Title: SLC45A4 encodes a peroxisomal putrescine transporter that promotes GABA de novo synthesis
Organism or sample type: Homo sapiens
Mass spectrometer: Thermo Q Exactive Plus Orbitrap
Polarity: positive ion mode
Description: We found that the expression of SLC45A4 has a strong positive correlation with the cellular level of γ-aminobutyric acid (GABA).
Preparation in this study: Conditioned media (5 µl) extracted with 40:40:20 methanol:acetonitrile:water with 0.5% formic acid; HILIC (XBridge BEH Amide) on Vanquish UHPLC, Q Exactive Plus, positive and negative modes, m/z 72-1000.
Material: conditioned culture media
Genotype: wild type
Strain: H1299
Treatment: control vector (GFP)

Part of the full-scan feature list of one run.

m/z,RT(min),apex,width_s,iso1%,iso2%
395.239,8.46,4.6e4,27,-,-
309.218,8.46,5.5e4,117,-,-
275.110,8.46,5.2e4,91,-,-
226.165,8.46,4.9e4,58,-,-
261.131,8.48,5.5e4,107,-,-
203.934,8.49,1.2e5,109,-,-
167.049,8.49,6.1e4,72,-,-
185.129,8.49,5.0e4,132,-,-
163.907,8.54,4.9e4,91,-,-
185.165,8.54,5.5e4,81,-,-
262.982,8.55,8.7e4,64,-,-
151.197,8.56,2.0e5,58,-,-
129.139,8.56,1.8e5,58,-,-
460.276,8.57,5.7e4,76,-,-
200.034,8.57,4.8e4,32,-,-
119.086,8.58,4.5e4,3,-,-
102.067,8.62,2.7e5,590,-,-
280.954,8.63,8.7e4,64,-,-
180.979,8.64,5.0e4,56,-,-
250.025,8.65,7.1e4,207,-,-
178.881,8.65,4.5e4,73,-,-
206.078,8.66,5.6e4,68,-,-
267.144,8.66,4.6e4,159,-,-
186.996,8.67,6.3e4,75,-,-
123.100,8.68,4.8e4,64,-,-
75.101,8.68,4.7e4,96,-,-
273.167,8.68,4.5e4,19,-,-
186.953,8.69,4.6e4,91,-,-
239.978,8.70,5.1e4,89,-,-
284.814,8.70,4.5e4,18,-,-
446.260,8.72,4.7e4,41,-,-
147.169,8.74,2.6e5,59,-,-
110.072,8.74,8.5e4,145,-,-
116.090,8.74,5.9e4,86,-,-
241.050,8.74,2.0e5,62,-,-
203.223,8.74,9.9e4,37,-,-
119.086,8.75,4.5e4,10,-,-
313.932,8.77,9.6e4,7,-,-
214.007,8.77,9.5e4,8,-,-
291.950,8.77,7.6e4,7,-,-
158.137,8.77,2.2e5,167,-,-
171.077,8.77,5.4e4,8,-,-
131.054,8.79,5.4e4,6,-,-
111.017,8.79,5.1e4,109,-,-
208.044,8.79,2.9e5,150,-,-
225.073,8.79,7.1e4,81,-,-
135.177,8.80,5.6e4,58,-,-
184.046,8.80,5.2e4,52,-,-
153.209,8.80,4.5e4,55,-,-
140.057,8.80,4.4e4,12,-,-
200.023,8.80,2.4e5,62,-,-
150.179,8.80,2.4e5,58,-,-
150.113,8.85,4.8e4,45,-,-
217.107,8.86,1.0e5,7,-,-
114.103,8.87,2.9e5,148,-,-
155.076,8.88,5.3e4,98,-,-
166.052,8.88,4.6e4,57,-,-
481.318,8.89,4.5e4,26,-,-
265.177,8.91,1.5e5,75,-,-
248.170,8.91,6.0e4,151,-,-
161.165,8.91,4.7e4,26,-,-
401.208,8.92,1.6e5,125,-,-
591.938,8.92,5.7e4,3,-,-
178.009,8.93,9.6e4,15,-,-
119.086,8.95,4.5e4,6,-,-
217.107,8.98,9.6e4,4,-,-
196.155,9.01,5.1e4,102,-,-
217.107,9.03,1.1e5,8,-,-
144.928,9.05,5.4e4,80,-,-
134.118,9.09,5.5e4,97,-,-
117.030,9.12,4.5e4,79,-,-
650.396,9.13,4.4e4,24,-,-
199.039,9.14,4.5e4,18,-,-
222.005,9.16,1.5e5,68,-,-
93.022,9.17,5.1e4,82,-,-
241.148,9.20,5.5e4,120,-,-
284.814,9.20,5.1e4,34,-,-
296.171,9.21,4.8e4,29,-,-
184.889,9.30,9.9e4,78,-,-
87.067,9.32,5.3e4,72,-,-
111.067,9.33,6.3e4,475,-,-
197.090,9.34,6.7e4,117,-,-
111.056,9.38,2.2e5,235,-,-
254.980,9.38,4.4e4,13,-,-
108.056,9.40,5.9e4,133,-,-
123.085,9.40,5.3e4,32,-,-
199.999,9.40,1.0e5,17,-,-
342.177,9.40,5.3e4,17,-,-
155.076,9.40,4.8e4,16,-,-
178.023,9.41,6.4e4,114,-,-
399.178,9.41,5.0e4,15,-,-
284.134,9.43,5.6e4,15,-,-
650.396,9.43,4.5e4,3,-,-
262.113,9.43,4.5e4,22,-,-
259.115,9.43,4.5e4,12,-,-
181.134,9.44,4.8e4,92,-,-
162.113,9.46,4.6e4,4,-,-
298.150,9.46,6.3e4,26,-,-
337.105,9.47,2.7e5,114,23,-
189.074,9.47,1.8e5,55,-,-
297.218,9.47,1.3e5,221,-,-
245.063,9.47,6.2e4,25,-,-
213.160,9.47,5.0e4,148,-,-
481.318,9.47,4.9e4,12,-,-
178.073,9.47,4.5e4,13,-,-
230.079,9.47,2.6e5,568,-,-
327.142,9.47,1.4e5,13,-,-
226.034,9.47,7.4e4,15,-,-
174.149,9.47,5.2e4,218,-,-
131.082,9.47,4.5e4,31,-,-
271.079,9.48,5.5e4,15,-,-
201.037,9.48,4.7e4,6,-,-
205.143,9.48,4.5e4,76,-,-
183.077,9.49,4.9e4,63,-,-
302.197,9.50,5.2e4,162,-,-
127.062,9.50,4.6e4,33,-,-
167.107,9.50,4.4e4,34,-,-
284.186,9.52,6.3e4,202,-,-
244.227,9.52,4.8e4,21,-,-
179.128,9.52,4.8e4,13,-,-
199.046,9.52,4.4e4,10,-,-
249.073,9.53,1.3e5,20,-,-
384.795,9.53,5.6e4,10,-,-
144.935,9.53,5.2e4,9,-,-
380.255,9.53,4.9e4,27,-,-
540.331,9.53,4.7e4,3,-,-
185.081,9.53,4.5e4,19,-,-
226.144,9.54,7.8e4,537,-,-
240.108,9.54,6.8e4,20,-,-
264.145,9.54,4.7e4,83,-,-
131.057,9.54,4.7e4,39,-,-
212.129,9.54,4.5e4,17,-,-
406.280,9.54,2.3e5,30,-,-
252.977,9.54,9.4e4,6,-,-
256.155,9.54,6.1e4,131,-,-
208.118,9.54,4.6e4,19,-,-
197.128,9.54,4.6e4,96,-,-
198.063,9.54,4.5e4,13,-,-
240.906,9.55,7.4e4,6,-,-
256.264,9.55,5.6e4,51,-,-
137.983,9.56,1.7e5,6,-,-
382.838,9.56,9.2e4,6,-,-
277.974,9.56,7.3e4,8,-,-
210.113,9.56,5.7e4,67,-,-
106.050,9.56,5.4e4,12,-,-
198.113,9.56,5.4e4,89,-,-
270.279,9.56,4.8e4,21,-,-
237.134,9.56,4.5e4,7,-,-
117.103,9.57,2.2e5,244,-,-
315.123,9.57,1.6e5,154,-,-
184.036,9.57,1.3e5,7,-,-
195.114,9.57,1.2e5,643,-,-
158.913,9.57,1.2e5,10,-,-
361.185,9.57,1.1e5,215,-,-
278.862,9.57,9.9e4,8,-,-
419.316,9.57,9.6e4,33,-,-
388.342,9.57,9.4e4,43,-,-
392.265,9.57,9.3e4,29,-,-
259.154,9.57,8.3e4,162,-,-
138.030,9.57,7.8e4,38,-,-
237.159,9.57,7.8e4,10,-,-
276.196,9.57,6.6e4,12,-,-
437.815,9.57,6.4e4,5,-,-
133.028,9.57,6.1e4,4,-,-
132.066,9.57,5.7e4,79,-,-
432.860,9.57,5.5e4,3,-,-
302.269,9.57,5.3e4,17,-,-
154.123,9.57,5.1e4,35,-,-
404.250,9.57,5.1e4,5,-,-
372.260,9.57,4.7e4,71,-,-
442.770,9.57,4.6e4,3,-,-
210.098,9.57,4.4e4,39,-,-
183.052,9.57,1.4e5,40,-,-
250.058,9.57,9.0e4,14,-,-
85.040,9.57,5.0e4,115,-,-
150.076,9.57,4.7e4,21,-,-
182.082,9.57,4.6e4,16,-,-
126.067,9.58,6.8e4,62,-,-
99.045,9.58,5.0e4,119,-,-
264.884,9.58,4.7e4,5,-,-
200.128,9.59,2.0e5,78,-,-
140.046,9.59,1.1e5,34,-,-
243.065,9.59,6.6e4,63,-,-
112.076,9.59,5.5e4,22,-,-
278.212,9.59,5.3e4,55,-,-
125.071,9.59,1.8e5,720,-,-
206.103,9.59,6.0e4,28,-,-
188.092,9.59,5.0e4,120,-,-
203.068,9.60,2.1e5,82,-,-
164.921,9.60,2.0e5,15,-,-
284.870,9.60,8.3e4,23,-,-
196.097,9.60,7.5e4,58,-,-
442.148,9.60,5.3e4,5,-,-
460.276,9.60,4.7e4,9,-,-
350.327,9.60,4.4e4,72,-,-
371.316,9.60,1.2e5,54,-,-
344.158,9.60,8.5e4,197,-,-
158.056,9.60,6.5e4,28,-,-
179.118,9.60,6.1e4,88,-,-
230.140,9.60,5.2e4,260,-,-
203.092,9.60,5.0e4,46,-,-
162.076,9.61,1.1e5,49,-,-
160.097,9.61,5.2e4,98,-,-
184.097,9.61,4.4e4,11,-,-
120.066,9.62,6.1e4,64,-,-
167.118,9.62,6.1e4,389,-,-
164.092,9.62,5.3e4,65,-,-
227.176,9.62,4.5e4,71,-,-
157.050,9.62,5.4e4,214,-,-
208.118,9.62,4.8e4,3,-,-
194.154,9.64,6.6e4,196,-,-
117.066,9.64,5.4e4,248,-,-
240.131,9.64,4.5e4,77,-,-
206.139,9.65,1.3e5,797,-,-
182.068,9.65,1.3e5,570,-,-
264.846,9.65,1.1e5,20,-,-
276.119,9.65,9.7e4,7,-,-
238.180,9.65,7.5e4,80,-,-
142.087,9.65,4.7e4,10,-,-
224.150,9.65,4.6e4,67,-,-
407.284,9.65,5.2e4,21,-,-
153.103,9.65,5.2e4,142,-,-
287.110,9.65,5.0e4,11,-,-
272.259,9.65,4.9e4,7,-,-
178.073,9.65,4.5e4,22,-,-
129.077,9.66,1.4e5,450,-,-
118.066,9.66,7.0e4,410,-,-
206.068,9.66,6.9e4,392,-,-
153.077,9.66,4.8e4,61,-,-
139.062,9.68,9.1e4,642,-,-
222.063,9.69,1.1e5,23,-,-
201.037,9.69,5.7e4,14,-,-
114.067,9.69,5.3e4,103,-,-
123.085,9.70,5.1e4,50,-,-
152.203,9.70,4.9e4,2,-,-
198.186,9.70,4.8e4,88,-,-
388.212,9.70,5.0e4,39,-,-
274.960,9.70,4.7e4,20,-,-
179.128,9.70,4.5e4,9,-,-
164.079,9.72,6.4e4,406,-,-
113.054,9.76,4.9e4,31,-,-
175.108,9.78,4.6e4,55,-,-
365.136,9.78,2.6e5,346,-,-
186.953,9.78,5.8e4,103,-,-
143.082,9.79,4.9e4,89,-,-
296.101,9.83,5.6e4,189,-,-
338.108,9.83,5.5e4,192,-,-
208.118,9.83,4.4e4,22,-,-
271.079,9.85,5.5e4,65,-,-
481.317,9.86,4.8e4,13,-,-
393.298,9.87,6.3e4,276,-,-
172.058,9.89,7.0e4,348,-,-
261.110,9.91,2.7e5,349,-,-
337.105,9.92,2.6e5,302,-,-
584.357,9.92,5.4e4,8,-,-
395.239,9.92,4.6e4,6,-,-
259.115,9.92,4.5e4,14,-,-
241.148,9.93,4.6e4,45,-,-
179.128,9.96,4.7e4,2,-,-
366.140,9.98,6.1e4,218,-,-
230.989,9.99,1.1e5,346,-,-
247.034,9.99,9.1e4,192,-,-
299.110,10.03,1.6e5,214,-,-
287.100,10.05,4.9e4,169,-,-
650.396,10.08,4.7e4,19,-,-
263.013,10.12,1.2e5,32,-,-
249.050,10.14,1.4e5,243,-,-
269.016,10.14,1.3e5,197,-,-
157.084,10.14,4.7e4,32,-,-
385.210,10.14,4.7e4,34,-,-
481.317,10.15,5.3e4,10,-,-
195.155,10.24,6.1e4,24,-,-
259.105,10.26,4.5e4,65,-,-
254.005,10.27,1.7e5,346,-,-
203.934,10.32,9.9e4,67,-,-
134.967,10.38,1.1e5,107,-,-
232.023,10.38,6.7e4,221,-,-
163.983,10.47,4.8e4,43,-,-
438.380,10.47,4.4e4,70,-,-
264.061,10.57,8.2e4,208,-,-
481.317,10.70,5.7e4,97,-,-
564.360,10.71,4.7e4,71,-,-
150.179,10.74,7.2e4,13,-,-
151.197,10.75,6.5e4,17,-,-
130.159,10.76,1.3e5,400,-,-
205.033,10.76,4.6e4,52,-,-
132.077,10.76,4.5e4,11,-,-
197.101,10.76,8.5e4,32,-,-
177.039,10.77,5.4e4,19,-,-
401.208,10.78,1.5e5,185,-,-
181.062,10.78,6.1e4,9,-,-
252.189,10.78,5.8e4,538,-,-
259.116,10.78,5.5e4,43,-,-
584.357,10.78,5.0e4,30,-,-
335.182,10.79,7.3e4,189,-,-
303.047,10.80,1.6e5,27,-,-
343.039,10.80,6.9e4,26,-,-
134.111,10.82,1.8e5,35,-,-
134.118,10.82,4.6e4,8,-,-
183.144,10.83,9.8e4,24,-,-
420.280,10.84,8.5e4,181,-,-
584.357,10.84,5.5e4,30,-,-
264.145,10.85,4.5e4,4,-,-
164.113,10.85,7.4e4,21,-,-
219.110,10.87,1.2e5,51,-,-
197.090,10.87,7.4e4,69,-,-
399.178,10.87,6.5e4,68,-,-
129.139,10.87,6.3e4,21,-,-
87.067,10.87,5.5e4,70,-,-
157.170,10.87,5.1e4,35,-,-
259.105,10.87,4.8e4,24,-,-
219.095,10.87,4.7e4,11,-,-
380.255,10.87,4.5e4,18,-,-
136.112,10.87,7.0e4,36,-,-
429.275,10.87,4.4e4,4,-,-
225.103,10.88,1.7e5,26,-,-
131.112,10.88,6.4e4,32,-,-
394.353,10.88,4.7e4,14,-,-
84.056,10.89,6.5e4,506,-,-
153.125,10.89,1.2e5,32,-,-
288.290,10.90,2.1e5,547,-,-
127.098,10.90,2.1e5,33,-,-
248.170,10.90,4.5e4,18,-,-
119.086,10.92,5.2e4,212,-,-
129.114,10.92,5.1e4,26,-,-
327.201,10.92,4.6e4,15,-,-
180.108,10.93,8.3e4,31,-,-
296.171,10.95,4.9e4,21,-,-
123.085,10.95,4.4e4,7,-,-
150.125,10.96,1.4e5,30,-,-
150.113,10.96,4.8e4,8,-,-
133.099,10.96,1.3e5,23,-,-
112.087,10.96,7.4e4,34,-,-
650.396,10.96,4.6e4,7,-,-
628.383,10.99,4.7e4,7,-,-
179.124,10.99,1.4e5,35,-,-
309.218,11.00,5.1e4,125,-,-
146.093,11.00,6.0e4,63,-,-
144.928,11.00,5.1e4,86,-,-
177.039,11.00,4.8e4,53,-,-
164.092,11.00,4.4e4,7,-,-
350.327,11.01,5.0e4,104,-,-
264.145,11.04,4.7e4,44,-,-
183.113,11.10,4.7e4,12,-,-
370.244,11.13,4.5e4,71,-,-
178.134,11.13,4.4e4,5,-,-
123.085,11.14,4.5e4,52,-,-
121.088,11.16,2.0e5,38,-,-
650.396,11.19,4.7e4,7,-,-
392.265,11.19,4.4e4,26,-,-
138.129,11.27,1.3e5,35,-,-
121.102,11.27,4.9e4,35,-,-
140.138,11.27,6.0e4,36,-,-
232.047,11.28,4.5e4,4,-,-
540.331,11.28,4.4e4,18,-,-
121.125,11.29,1.2e5,37,-,-
227.176,11.31,4.6e4,23,-,-
213.160,11.37,4.7e4,74,-,-
195.149,11.44,4.6e4,16,-,-
253.045,11.55,5.3e4,204,-,-
309.218,11.56,4.6e4,42,-,-
191.077,11.56,5.4e4,25,-,-
151.197,11.57,5.6e4,6,-,-
150.179,11.57,5.4e4,5,-,-
169.095,11.57,4.8e4,7,-,-
129.139,11.57,4.7e4,3,-,-
200.201,11.57,4.6e4,6,-,-
205.033,11.57,4.4e4,13,-,-
182.978,11.58,2.1e5,212,-,-
107.967,11.58,7.6e4,206,-,-
84.081,11.61,2.6e5,56,-,-
540.331,11.62,4.7e4,10,-,-
99.045,11.65,4.5e4,61,-,-
584.357,11.68,5.7e4,28,-,-
99.092,11.72,7.1e4,53,-,-
278.212,11.74,4.4e4,26,-,-
102.092,11.84,2.1e5,116,-,-
195.149,11.90,4.7e4,5,-,-
540.331,11.90,4.5e4,5,-,-
392.265,11.99,4.9e4,38,-,-
121.125,12.01,4.5e4,15,-,-
337.899,12.10,6.8e4,42,-,-
153.103,12.25,4.9e4,66,-,-
160.062,12.26,6.1e4,209,-,-
197.968,12.26,5.2e4,156,-,-
197.128,12.29,4.7e4,32,-,-
179.118,12.31,4.9e4,117,-,-
216.980,12.37,4.6e4,30,-,-
628.383,12.47,5.6e4,14,-,-
496.304,12.50,5.0e4,7,-,-
196.155,12.53,4.6e4,46,-,-
105.043,12.55,7.1e4,369,-,-
309.218,12.56,5.1e4,54,-,-
540.331,12.56,4.9e4,27,-,-
264.145,12.58,4.7e4,32,-,-
141.102,12.58,4.5e4,46,-,-
173.079,12.58,2.1e5,197,-,-
451.289,12.58,5.6e4,17,-,-
185.165,12.58,4.7e4,217,-,-
322.213,12.58,4.6e4,16,-,-
